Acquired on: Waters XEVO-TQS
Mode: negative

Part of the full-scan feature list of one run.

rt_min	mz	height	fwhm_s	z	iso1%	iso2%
0.44	338.661	2.0e6	18	-	-	-
0.44	151.405	1.9e6	40	-	-	-
0.48	398.643	1.9e6	21	-	-	-
0.57	192.891	1.9e6	24	-	-	-
0.62	92.952	1.9e6	18	-	-	-
0.62	265.233	1.7e6	24	-	-	-
0.84	180.407	2.1e6	18	-	-	-
0.84	479.619	1.9e6	18	-	-	-
0.88	193.083	2.0e6	26	-	-	-
0.88	217.859	1.7e6	32	-	-	-
0.88	374.765	1.5e6	18	-	-	-
0.92	160.752	1.7e6	24	-	-	-
0.97	168.691	2.0e6	26	-	-	-
1.01	399.219	1.9e6	26	-	-	-
1.10	325.025	2.1e6	71	-	-	-
1.10	264.657	2.0e6	24	-	-	-
1.10	227.014	1.7e6	18	-	-	-
1.23	315.039	1.7e6	21	-	-	-
1.27	284.310	2.1e6	148	-	-	-
1.27	632.476	2.0e6	32	-	-	-
1.27	421.111	2.0e6	32	-	-	-
1.27	234.632	1.8e6	11	-	-	-
1.27	176.758	1.7e6	24	-	-	-
1.27	287.703	1.6e6	21	-	-	-
1.41	338.853	2.1e6	42	-	-	-
1.41	171.444	2.0e6	16	-	-	-
1.41	299.290	1.8e6	16	-	-	-
1.41	235.080	1.7e6	34	-	-	-
1.41	632.284	1.6e6	24	-	-	-
1.45	118.753	2.1e6	42	-	-	-
1.45	154.862	1.9e6	24	-	-	-
1.45	241.098	1.8e6	11	-	-	-
1.49	238.857	1.7e6	34	-	-	-
1.54	338.981	2.0e6	47	-	-	-
1.54	170.548	2.0e6	18	-	-	-
1.54	172.340	1.7e6	26	-	-	-
1.54	236.745	1.6e6	16	-	-	-
1.58	94.744	1.9e6	24	-	-	-
1.58	287.511	1.5e6	13	-	-	-
1.63	160.752	1.6e6	13	-	-	-
1.67	168.499	1.9e6	21	-	-	-
1.67	398.707	1.8e6	24	-	-	-
1.67	284.502	1.7e6	18	-	-	-
1.67	118.881	1.4e6	42	-	-	-
1.67	118.689	1.4e6	16	-	-	-
1.67	298.522	1.3e6	29	-	-	-
1.71	298.650	2.1e6	18	-	-	-
1.71	234.888	2.1e6	16	-	-	-
1.71	284.054	2.0e6	47	-	-	-
1.71	217.475	1.6e6	26	-	-	-
1.76	168.691	2.1e6	26	-	-	-
1.76	180.343	2.0e6	108	-	-	-
1.80	200.445	1.8e6	21	-	-	-
1.85	267.089	1.5e6	24	-	-	-
1.89	265.041	1.9e6	21	-	-	-
1.89	157.167	1.8e6	37	-	-	-
1.89	169.075	1.4e6	18	-	-	-
1.93	146.411	2.1e6	58	-	-	-
1.93	451.582	1.9e6	53	-	-	-
1.93	398.515	1.5e6	21	-	-	-
1.98	398.835	2.1e6	42	-	-	-
1.98	298.906	1.9e6	16	-	-	-
1.98	119.201	1.6e6	21	-	-	-
2.02	135.783	1.6e6	34	-	-	-
2.02	399.411	1.6e6	37	-	-	-
2.02	399.219	1.4e6	26	-	-	-
2.02	398.963	1.4e6	32	-	-	-
2.02	398.771	1.3e6	21	-	-	-
2.02	309.085	1.3e6	21	-	-	-
2.02	168.563	1.2e6	21	-	-	-
2.06	284.438	1.7e6	58	-	-	-
2.06	58.378	1.5e6	47	-	-	-
2.06	119.073	1.3e6	21	-	-	-
2.06	398.707	1.3e6	18	-	-	-
2.06	268.754	1.0e6	18	-	-	-
2.11	172.148	2.0e6	69	-	-	-
2.11	168.947	1.7e6	79	-	-	-
2.11	325.153	1.3e6	45	-	-	-
2.11	268.818	1.2e6	24	-	-	-
2.11	452.030	1.1e6	26	-	-	-
2.15	168.691	2.0e6	13	-	-	-
2.15	116.576	2.0e6	100	-	-	-
2.15	398.643	1.9e6	58	-	-	-
2.15	168.883	1.6e6	26	-	-	-
2.15	576.148	1.5e6	26	-	-	-
2.20	268.882	2.1e6	16	-	-	-
2.20	420.727	1.6e6	21	-	-	-
2.20	253.326	1.6e6	26	-	-	-
2.20	160.880	1.3e6	26	-	-	-
2.20	171.444	1.2e6	13	-	-	-
2.24	240.970	1.7e6	18	-	-	-
2.24	265.041	1.7e6	18	-	-	-
2.24	174.901	1.5e6	21	-	-	-
2.24	632.220	1.4e6	34	-	-	-
2.24	226.886	1.2e6	26	-	-	-
2.28	283.990	1.7e6	92	-	-	-
2.28	156.527	1.7e6	29	-	-	-
2.28	632.284	1.6e6	24	-	-	-
2.33	170.740	2.1e6	69	-	-	-
2.33	281.045	1.9e6	26	-	-	-
2.33	170.676	1.8e6	90	-	-	-
2.33	632.604	1.6e6	34	-	-	-
2.33	265.105	1.5e6	26	-	-	-
2.33	398.899	1.4e6	32	-	-	-
2.37	172.276	1.5e6	47	-	-	-
2.37	125.860	1.4e6	74	-	-	-
2.37	632.540	1.1e6	32	-	-	-
2.42	170.932	1.8e6	66	-	-	-
2.42	124.003	1.7e6	18	-	-	-
2.42	136.616	1.3e6	32	-	-	-
2.42	119.009	1.0e6	26	-	-	-
2.42	311.262	9.2e5	18	-	-	-
2.42	479.875	9.0e5	26	-	-	-
2.46	158.832	1.8e6	76	-	-	-
2.46	267.089	1.7e6	26	-	-	-
2.46	232.711	1.7e6	34	-	-	-
2.46	479.683	1.6e6	29	-	-	-
2.46	576.276	1.5e6	76	-	-	-
2.46	119.137	1.3e6	18	-	-	-
2.46	266.897	1.2e6	16	-	-	-
2.46	397.554	9.8e5	26	-	-	-
2.50	170.868	1.8e6	40	-	-	-
2.50	324.897	1.6e6	45	-	-	-
2.50	198.909	1.6e6	11	-	-	-
2.50	92.823	1.3e6	21	-	-	-
2.50	632.156	1.3e6	18	-	-	-
2.55	169.011	1.7e6	71	-	-	-
2.55	158.511	1.6e6	21	-	-	-
2.55	119.265	1.5e6	37	-	-	-
2.55	252.813	1.3e6	55	-	-	-
2.59	339.365	1.4e6	32	-	-	-
2.59	298.970	1.1e6	21	-	-	-
2.64	268.946	1.3e6	32	-	-	-
2.64	253.005	1.3e6	16	-	-	-
2.64	123.555	1.0e6	21	-	-	-
2.68	283.670	1.9e6	87	-	-	-
2.68	632.412	1.5e6	58	-	-	-
2.68	311.070	1.4e6	18	-	-	-
2.68	576.404	1.4e6	53	-	-	-
2.68	121.186	1.3e6	18	-	-	-
2.68	325.025	1.2e6	26	-	-	-
2.72	158.768	1.7e6	66	-	-	-
2.72	217.731	1.5e6	37	-	-	-
2.72	171.380	1.5e6	34	-	-	-
2.72	118.945	1.2e6	16	-	-	-
2.72	632.284	8.7e5	24	-	-	-
2.77	253.133	1.9e6	26	-	-	-
2.77	283.798	1.6e6	42	-	-	-
2.77	253.069	1.3e6	29	-	-	-
2.77	398.771	1.3e6	42	-	-	-
2.77	233.096	1.1e6	11	-	-	-
2.81	269.138	1.7e6	21	-	-	-
2.81	399.027	1.6e6	42	-	-	-
2.81	399.219	1.5e6	26	-	-	-
2.81	59.979	1.4e6	26	-	-	-
2.81	168.627	1.4e6	37	-	-	-
2.81	93.016	1.3e6	47	-	-	-
2.81	168.691	1.2e6	24	-	-	-
2.86	174.837	1.8e6	18	-	-	-
2.86	160.688	1.4e6	42	-	-	-
2.86	61.387	1.3e6	34	-	-	-
2.86	398.707	1.2e6	29	-	-	-
2.86	92.888	1.0e6	16	-	-	-
2.90	135.847	2.1e6	24	-	-	-
2.90	159.152	2.0e6	34	-	-	-
2.90	168.883	2.0e6	50	-	-	-
2.90	114.528	1.9e6	40	-	-	-
2.90	170.612	1.8e6	21	-	-	-
2.90	171.060	1.5e6	47	-	-	-
2.90	118.881	1.3e6	32	-	-	-
2.90	173.108	1.3e6	40	-	-	-
2.90	123.939	1.2e6	50	-	-	-
2.94	283.862	1.6e6	42	-	-	-
2.94	174.645	1.4e6	26	-	-	-
2.99	240.970	2.0e6	18	-	-	-
2.99	256.462	1.8e6	24	-	-	-
2.99	233.160	1.3e6	16	-	-	-
3.03	123.747	2.0e6	42	-	-	-
3.03	174.709	1.9e6	53	-	-	-
3.03	498.311	1.7e6	71	-	-	-
3.03	136.936	1.5e6	29	-	-	-
3.03	299.034	1.5e6	26	-	-	-
3.03	240.842	1.4e6	18	-	-	-
3.03	172.404	1.3e6	45	-	-	-
3.03	171.124	1.2e6	16	-	-	-
3.03	241.418	1.1e6	24	-	-	-
3.03	147.308	9.9e5	29	-	-	-
3.12	576.212	2.0e6	45	-	-	-
3.12	60.107	1.8e6	45	-	-	-
3.12	157.039	1.8e6	40	-	-	-
3.12	253.390	1.5e6	26	-	-	-
3.12	479.683	1.3e6	42	-	-	-
3.12	161.008	1.1e6	21	-	-	-
3.12	266.833	1.1e6	21	-	-	-
3.12	59.402	9.9e5	18	-	-	-
3.16	156.719	2.0e6	42	-	-	-
3.16	146.411	1.8e6	13	-	-	-
3.16	123.619	1.8e6	37	-	-	-
3.16	123.811	1.7e6	76	-	-	-
3.16	59.850	1.7e6	18	-	-	-
3.16	124.067	1.5e6	32	-	-	-
3.16	169.075	1.2e6	21	-	-	-
3.16	576.532	1.2e6	84	-	-	-
3.16	217.475	1.2e6	40	-	-	-
3.16	282.582	1.0e6	26	-	-	-
3.21	168.691	1.2e6	26	-	-	-
3.21	202.942	1.1e6	37	-	-	-
3.25	253.326	2.0e6	53	-	-	-
3.25	124.131	1.9e6	29	-	-	-
3.25	253.261	1.8e6	55	-	-	-
3.25	265.041	1.5e6	18	-	-	-
3.25	125.988	1.4e6	40	-	-	-
3.25	88.726	8.9e5	24	-	-	-
3.29	123.555	1.5e6	21	-	-	-
3.29	217.987	1.4e6	50	-	-	-
3.29	284.374	1.3e6	26	-	-	-
3.29	264.977	1.2e6	40	-	-	-
3.29	253.005	1.1e6	26	-	-	-
3.34	119.137	1.8e6	18	-	-	-
3.34	159.024	1.1e6	16	-	-	-
3.34	170.740	9.1e5	13	-	-	-
3.38	632.348	1.7e6	24	-	-	-
3.38	171.508	1.6e6	79	-	-	-
3.38	284.246	1.5e6	76	-	-	-
3.38	252.877	1.4e6	24	-	-	-
3.38	61.387	1.4e6	21	-	-	-
3.38	284.566	1.3e6	24	-	-	-
3.43	135.975	1.8e6	50	-	-	-
3.43	256.526	1.4e6	18	-	-	-
3.43	216.322	1.4e6	32	-	-	-
3.43	168.563	1.2e6	50	-	-	-
3.47	398.963	2.0e6	34	-	-	-
3.47	158.960	1.7e6	37	-	-	-
3.47	156.911	1.4e6	55	-	-	-
3.47	284.310	1.1e6	13	-	-	-
3.51	123.939	1.8e6	11	-	-	-
3.51	136.744	1.6e6	63	-	-	-
3.51	171.316	1.1e6	24	-	-	-
3.51	120.546	1.0e6	18	-	-	-
3.56	137.128	2.1e6	18	-	-	-
3.56	59.979	1.7e6	53	-	-	-
3.56	158.511	1.4e6	45	-	-	-
3.60	283.734	1.8e6	40	-	-	-
3.60	137.000	1.4e6	29	-	-	-
3.60	157.167	1.3e6	42	-	-	-
3.60	116.512	1.3e6	100	-	-	-
3.60	59.786	1.2e6	79	-	-	-
3.65	499.015	1.9e6	45	-	-	-
3.65	168.627	1.7e6	32	-	-	-
3.65	123.683	1.5e6	13	-	-	-
3.65	398.835	1.2e6	37	-	-	-
3.69	479.619	1.7e6	26	-	-	-
3.69	233.288	1.5e6	18	-	-	-
3.69	95.000	1.3e6	18	-	-	-
3.73	157.231	8.9e5	34	-	-	-
3.78	173.044	1.9e6	29	-	-	-
3.78	119.009	1.6e6	58	-	-	-
3.78	298.586	1.5e6	24	-	-	-
3.78	156.591	1.4e6	29	-	-	-
3.78	498.375	1.4e6	55	-	-	-
3.78	399.283	1.3e6	32	-	-	-
3.78	161.008	1.3e6	24	-	-	-
3.78	125.924	1.2e6	24	-	-	-
3.78	269.266	1.2e6	16	-	-	-
3.78	174.773	1.1e6	29	-	-	-
3.78	59.530	9.2e5	34	-	-	-
3.82	136.872	2.0e6	18	-	-	-
3.82	172.276	1.3e6	32	-	-	-
3.82	256.334	1.3e6	18	-	-	-
3.82	265.105	1.2e6	26	-	-	-
3.82	174.901	1.2e6	16	-	-	-
3.82	284.182	9.6e5	26	-	-	-
3.87	156.847	1.7e6	29	-	-	-
3.87	451.582	1.6e6	18	-	-	-
3.87	170.612	1.5e6	32	-	-	-
3.87	117.217	1.5e6	82	-	-	-
3.87	123.555	1.2e6	58	-	-	-
3.87	157.039	1.1e6	26	-	-	-
3.91	135.911	1.9e6	61	-	-	-
3.91	116.704	1.8e6	145	-	-	-
3.91	114.464	1.6e6	90	-	-	-
3.91	253.197	1.5e6	24	-	-	-
3.91	180.407	1.4e6	26	-	-	-
3.91	136.168	1.3e6	45	-	-	-
3.91	324.961	1.3e6	24	-	-	-
3.91	233.160	1.2e6	13	-	-	-
3.91	266.897	1.1e6	24	-	-	-
3.91	220.932	1.1e6	21	-	-	-
3.95	284.118	1.8e6	21	-	-	-
3.95	146.411	1.6e6	24	-	-	-
3.95	116.448	1.6e6	18	-	-	-
3.95	172.212	1.5e6	79	-	-	-
3.95	284.374	1.4e6	11	-	-	-
3.95	124.067	1.4e6	87	-	-	-
3.95	160.880	1.3e6	18	-	-	-
3.95	118.753	1.2e6	37	-	-	-
4.00	171.060	1.6e6	26	-	-	-
4.00	253.261	1.5e6	37	-	-	-
4.00	89.110	1.4e6	32	-	-	-
4.00	135.719	1.4e6	26	-	-	-
4.00	283.798	1.0e6	34	-	-	-
4.04	125.988	1.7e6	45	-	-	-
4.04	59.658	1.5e6	29	-	-	-
4.04	252.877	1.2e6	37	-	-	-
4.04	127.909	9.2e5	21	-	-	-
4.04	88.790	8.4e5	11	-	-	-
4.08	171.572	1.8e6	16	-	-	-
4.08	158.639	1.7e6	40	-	-	-
4.08	159.024	1.5e6	34	-	-	-
4.08	298.842	1.4e6	100	-	-	-
4.08	174.645	1.4e6	58	-	-	-
4.08	135.975	1.2e6	16	-	-	-
4.08	632.668	9.0e5	29	-	-	-
4.13	283.670	1.9e6	34	-	-	-
4.13	174.517	1.6e6	16	-	-	-
4.17	136.936	1.9e6	82	-	-	-
4.17	147.308	1.5e6	87	-	-	-
4.17	217.539	1.3e6	34	-	-	-
4.17	156.975	1.1e6	13	-	-	-
4.17	179.639	1.1e6	37	-	-	-
4.17	232.775	1.0e6	61	-	-	-
4.17	125.540	1.0e6	34	-	-	-
4.22	218.051	1.9e6	42	-	-	-
4.22	298.714	1.5e6	84	-	-	-
4.22	202.174	1.5e6	32	-	-	-
4.22	170.868	1.5e6	34	-	-	-
4.22	89.174	1.4e6	47	-	-	-
4.22	171.380	1.2e6	29	-	-	-
4.22	125.732	1.1e6	24	-	-	-
4.22	241.226	1.1e6	16	-	-	-
4.26	124.003	1.9e6	90	-	-	-
4.26	121.378	1.8e6	40	-	-	-
4.26	175.093	1.8e6	108	-	-	-
4.26	298.778	1.6e6	40	-	-	-
4.26	158.896	1.0e6	21	-	-	-
4.30	201.278	2.1e6	18	-	-	-
4.30	200.509	2.0e6	47	-	-	-
4.30	156.719	1.6e6	40	-	-	-
4.30	61.387	1.6e6	53	-	-	-
4.30	151.405	1.5e6	40	-	-	-
4.30	478.787	1.5e6	37	-	-	-
4.30	256.206	1.3e6	21	-	-	-
4.30	89.238	1.2e6	26	-	-	-
4.30	157.167	1.1e6	24	-	-	-
4.30	252.685	7.1e5	40	-	-	-
4.35	269.202	1.5e6	18	-	-	-
4.35	399.155	1.4e6	58	-	-	-
4.35	201.342	1.2e6	32	-	-	-
4.35	451.134	1.2e6	74	-	-	-
4.35	256.334	1.1e6	24	-	-	-
4.35	233.160	9.7e5	29	-	-	-
4.35	166.194	8.1e5	24	-	-	-
4.39	136.680	1.9e6	18	-	-	-
4.39	217.923	1.9e6	32	-	-	-
4.39	123.683	1.8e6	32	-	-	-
4.39	299.162	1.5e6	47	-	-	-
4.39	175.029	1.5e6	47	-	-	-
4.39	255.630	1.4e6	50	-	-	-
4.39	256.398	1.3e6	29	-	-	-
4.39	201.982	1.1e6	24	-	-	-
4.39	374.701	1.1e6	37	-	-	-
4.39	136.168	1.1e6	37	-	-	-
4.39	126.180	1.1e6	26	-	-	-
4.39	398.579	8.7e5	34	-	-	-
4.44	172.596	1.5e6	34	-	-	-
4.44	255.758	1.4e6	34	-	-	-
4.44	217.667	1.1e6	34	-	-	-
4.44	175.157	1.1e6	42	-	-	-
4.44	160.880	1.1e6	24	-	-	-
4.44	375.021	8.2e5	18	-	-	-
4.48	171.828	1.9e6	40	-	-	-
4.48	217.987	1.8e6	69	-	-	-
4.48	171.508	1.6e6	18	-	-	-
4.48	232.903	1.6e6	50	-	-	-
4.48	255.694	1.5e6	42	-	-	-
4.48	284.310	1.4e6	13	-	-	-
4.48	136.808	1.1e6	26	-	-	-
4.48	255.822	9.9e5	32	-	-	-
4.52	498.631	1.9e6	66	-	-	-
4.52	168.947	1.8e6	11	-	-	-
4.52	253.069	1.7e6	100	-	-	-
4.52	174.837	1.7e6	26	-	-	-
4.52	232.647	1.4e6	63	-	-	-
4.52	398.707	1.1e6	42	-	-	-
4.52	123.811	9.8e5	26	-	-	-
4.57	60.171	1.8e6	34	-	-	-
4.57	217.603	1.8e6	50	-	-	-
4.57	89.110	1.7e6	21	-	-	-
4.57	136.872	1.6e6	63	-	-	-
4.57	216.322	1.5e6	42	-	-	-
4.57	146.411	1.5e6	32	-	-	-
4.57	156.975	1.5e6	34	-	-	-
4.57	451.454	1.2e6	29	-	-	-
4.57	499.207	8.3e5	11	-	-	-
4.61	248.972	1.5e6	18	-	-	-
4.61	255.886	8.5e5	21	-	-	-
4.66	220.932	1.9e6	21	-	-	-
4.66	174.901	1.7e6	40	-	-	-
4.66	89.046	1.6e6	87	-	-	-
4.66	114.400	1.5e6	50	-	-	-
